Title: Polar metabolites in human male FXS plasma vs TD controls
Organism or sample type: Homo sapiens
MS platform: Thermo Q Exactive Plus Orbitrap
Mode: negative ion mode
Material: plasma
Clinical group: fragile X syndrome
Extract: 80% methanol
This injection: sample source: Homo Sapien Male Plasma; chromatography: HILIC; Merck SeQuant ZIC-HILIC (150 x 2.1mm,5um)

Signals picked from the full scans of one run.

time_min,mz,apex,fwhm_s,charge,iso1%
8.08,444.086,1.1e5,11,-,-
8.08,203.093,9.4e4,7,-,-
8.08,146.024,8.4e4,17,-,-
8.08,372.151,7.8e4,11,-,-
8.08,179.001,7.2e4,11,-,-
8.08,343.046,1.1e5,13,-,-
8.08,446.085,7.1e4,13,-,-
8.10,125.034,6.1e5,16,-,-
8.10,124.050,5.1e5,4,-,-
8.10,360.011,3.1e5,17,-,-
8.10,177.040,2.8e5,17,-,-
8.10,116.927,2.0e5,38,-,-
8.10,135.019,1.4e5,7,-,-
8.10,204.088,1.4e5,6,-,-
8.10,158.071,1.0e5,9,-,-
8.10,109.028,9.1e4,18,-,-
8.10,239.064,8.5e4,9,-,-
8.10,322.114,8.2e4,11,-,-
8.10,201.088,8.0e4,7,-,-
8.10,172.051,7.6e4,7,-,-
8.10,84.942,7.6e4,17,-,-
8.10,136.039,7.6e4,7,-,-
8.10,226.109,6.9e4,13,-,-
8.10,312.095,6.8e4,9,-,-
8.12,326.129,5.5e5,11,-,-
8.12,187.072,3.9e5,14,-,-
8.12,106.980,3.5e5,38,-,-
8.12,367.082,3.5e5,10,1,13
8.12,124.001,2.5e5,11,-,-
8.12,403.103,2.5e5,10,-,-
8.12,94.992,1.2e5,21,-,-
8.12,383.050,7.7e4,10,-,-
8.15,165.018,5.0e5,16,-,-
8.15,145.056,4.2e5,11,-,-
8.15,125.006,4.2e5,14,-,-
8.15,83.012,3.8e5,14,-,-
8.15,304.071,3.7e5,10,-,-
8.15,141.018,3.2e5,7,-,-
8.15,166.017,3.1e5,11,-,-
8.15,385.092,2.6e5,10,-,-
